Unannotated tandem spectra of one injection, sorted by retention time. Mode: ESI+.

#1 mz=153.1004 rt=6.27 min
[107.062, 55]; [110.084, 45]; [111.083, 46]; [119.059, 44]; [120.068, 51]; [121.072, 51]; [122.077, 40]; [123.087, 43]; [135.091, 100]; [153.102, 67]

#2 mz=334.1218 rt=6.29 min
[112.053, 9]; [113.025, 12]; [121.057, 9]; [122.074, 7]; [130.065, 24]; [159.063, 8]; [270.122, 100]; [271.122, 23]; [318.100, 9]; [332.182, 11]

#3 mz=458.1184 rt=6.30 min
[107.045, 26]; [121.063, 18]; [277.110, 31]; [278.111, 35]; [279.118, 19]; [280.028, 100]; [281.100, 38]; [300.129, 17]; [317.102, 16]; [347.077, 15]

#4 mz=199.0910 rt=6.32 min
[115.050, 17]; [121.066, 20]; [126.052, 19]; [127.049, 100]; [128.048, 76]; [129.051, 47]; [130.068, 24]; [154.061, 63]; [155.062, 73]; [181.079, 40]

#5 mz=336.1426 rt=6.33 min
[96.040, 23]; [121.063, 77]; [127.052, 29]; [130.062, 77]; [270.115, 100]; [271.117, 27]; [275.128, 29]; [291.113, 40]; [292.108, 39]; [334.135, 57]

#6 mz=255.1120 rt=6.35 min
[103.055, 100]; [106.037, 45]; [109.070, 96]; [114.014, 47]; [121.071, 75]; [126.100, 36]; [143.079, 42]; [163.062, 40]; [185.106, 41]; [253.085, 38]

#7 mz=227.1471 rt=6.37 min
[86.054, 19]; [94.061, 23]; [96.041, 16]; [103.053, 16]; [110.070, 14]; [111.090, 17]; [114.065, 100]; [124.111, 37]; [136.111, 36]; [153.145, 33]

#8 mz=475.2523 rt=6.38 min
[130.048, 17]; [249.118, 100]; [250.126, 15]; [251.138, 9]; [290.144, 50]; [296.129, 9]; [299.079, 10]; [342.091, 13]; [458.196, 8]; [473.171, 21]

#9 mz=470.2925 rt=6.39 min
[111.088, 4]; [114.079, 11]; [124.111, 17]; [126.125, 5]; [130.065, 100]; [131.067, 10]; [153.140, 9]; [154.141, 4]; [227.138, 20]; [228.150, 4]

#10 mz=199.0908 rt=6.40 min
[103.047, 16]; [126.044, 49]; [127.053, 100]; [128.050, 95]; [129.046, 23]; [146.061, 19]; [153.058, 25]; [154.065, 60]; [155.061, 96]; [181.079, 63]

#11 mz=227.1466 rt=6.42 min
[94.061, 49]; [97.042, 25]; [111.090, 22]; [114.068, 100]; [124.108, 41]; [126.045, 24]; [136.109, 53]; [143.081, 21]; [153.138, 53]; [181.127, 25]

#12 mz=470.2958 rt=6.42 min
[94.026, 3]; [96.043, 3]; [114.075, 9]; [124.107, 15]; [130.063, 100]; [136.110, 5]; [153.145, 8]; [227.139, 11]; [278.023, 4]; [468.147, 5]

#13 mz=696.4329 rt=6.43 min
[153.139, 6]; [181.136, 8]; [227.147, 12]; [228.148, 3]; [453.271, 100]; [454.274, 33]; [455.276, 5]

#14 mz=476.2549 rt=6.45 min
[91.047, 11]; [118.111, 6]; [249.121, 100]; [250.122, 12]; [290.147, 35]; [291.146, 15]; [322.136, 5]; [341.129, 9]; [343.116, 5]; [474.190, 10]

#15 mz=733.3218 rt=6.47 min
[281.057, 5]; [299.068, 9]; [365.103, 5]; [463.134, 6]; [506.181, 100]; [507.187, 60]; [508.189, 16]; [524.188, 28]; [525.198, 14]; [548.217, 7]

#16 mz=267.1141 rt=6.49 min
[98.006, 22]; [103.055, 42]; [114.061, 31]; [130.062, 33]; [131.057, 18]; [133.058, 18]; [135.052, 22]; [158.055, 23]; [249.098, 19]; [267.112, 100]

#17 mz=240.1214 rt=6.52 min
[103.056, 7]; [127.052, 26]; [128.050, 31]; [130.065, 12]; [145.063, 11]; [146.058, 21]; [153.057, 10]; [154.067, 100]; [155.065, 42]; [181.075, 38]

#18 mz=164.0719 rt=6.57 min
[95.027, 38]; [105.064, 100]; [106.080, 58]; [120.042, 95]; [121.042, 29]; [132.025, 44]; [149.038, 16]; [164.074, 59]

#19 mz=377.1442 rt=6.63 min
[111.083, 5]; [120.038, 4]; [121.057, 7]; [130.071, 8]; [274.011, 5]; [283.105, 21]; [284.105, 6]; [303.133, 4]; [375.163, 11]; [377.149, 100]

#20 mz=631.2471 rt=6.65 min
[98.057, 6]; [132.045, 8]; [253.090, 7]; [270.116, 10]; [298.122, 100]; [299.122, 28]; [315.142, 6]; [316.129, 82]; [317.127, 25]; [338.114, 6]

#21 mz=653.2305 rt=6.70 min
[112.073, 9]; [337.060, 12]; [337.170, 10]; [338.115, 100]; [339.112, 20]; [341.148, 10]; [359.120, 12]; [391.190, 10]; [393.125, 11]; [419.111, 16]

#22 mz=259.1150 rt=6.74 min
[91.050, 4]; [93.062, 3]; [98.049, 3]; [103.051, 69]; [104.049, 4]; [113.035, 3]; [119.070, 3]; [120.079, 100]; [154.070, 3]; [257.125, 10]

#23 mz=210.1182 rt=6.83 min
[91.050, 89]; [92.054, 7]; [95.046, 20]; [107.048, 27]; [108.058, 5]; [115.055, 6]; [119.047, 73]; [136.051, 7]; [151.076, 100]; [152.085, 7]

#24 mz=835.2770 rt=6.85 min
[261.123, 16]; [283.098, 16]; [397.096, 16]; [557.104, 17]; [575.155, 77]; [576.152, 100]; [577.129, 23]; [594.197, 17]; [616.186, 17]; [617.176, 22]

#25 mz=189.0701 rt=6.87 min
[89.034, 72]; [96.049, 13]; [102.033, 18]; [103.049, 11]; [115.037, 10]; [116.049, 100]; [117.045, 10]; [130.083, 9]; [144.043, 16]; [172.038, 10]

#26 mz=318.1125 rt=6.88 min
[107.048, 38]; [122.092, 20]; [123.076, 39]; [128.053, 27]; [130.062, 100]; [161.082, 17]; [272.126, 27]; [291.133, 85]; [292.114, 20]; [316.122, 35]

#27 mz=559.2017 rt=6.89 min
[283.105, 37]; [298.101, 60]; [299.105, 100]; [300.116, 30]; [302.086, 37]; [347.124, 31]; [353.143, 32]; [367.095, 30]; [447.143, 28]; [559.205, 69]

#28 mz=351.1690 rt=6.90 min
[112.031, 7]; [120.086, 7]; [130.061, 11]; [263.128, 13]; [264.126, 7]; [272.120, 8]; [272.743, 8]; [313.243, 7]; [349.141, 19]; [351.168, 100]

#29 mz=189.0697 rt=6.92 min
[89.034, 57]; [95.058, 11]; [105.040, 13]; [108.046, 11]; [116.050, 100]; [129.054, 11]; [130.065, 14]; [132.037, 13]; [137.005, 11]; [172.037, 11]

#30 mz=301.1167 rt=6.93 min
[140.057, 2]; [167.056, 3]; [265.086, 3]; [283.107, 100]; [284.108, 20]; [285.127, 2]

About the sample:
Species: Bacteria (unidentified marine isolate)
MS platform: micrOTOF-Q II
This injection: medium: A1 liquid medium; method: C18 reverse phase, ESI positive, micrOTOF-Q II; insecticidal activity class: C; extract: ethyl acetate; material: bacterial culture extract
Data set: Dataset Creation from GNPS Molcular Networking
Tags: Marine, Bacteria
MassIVE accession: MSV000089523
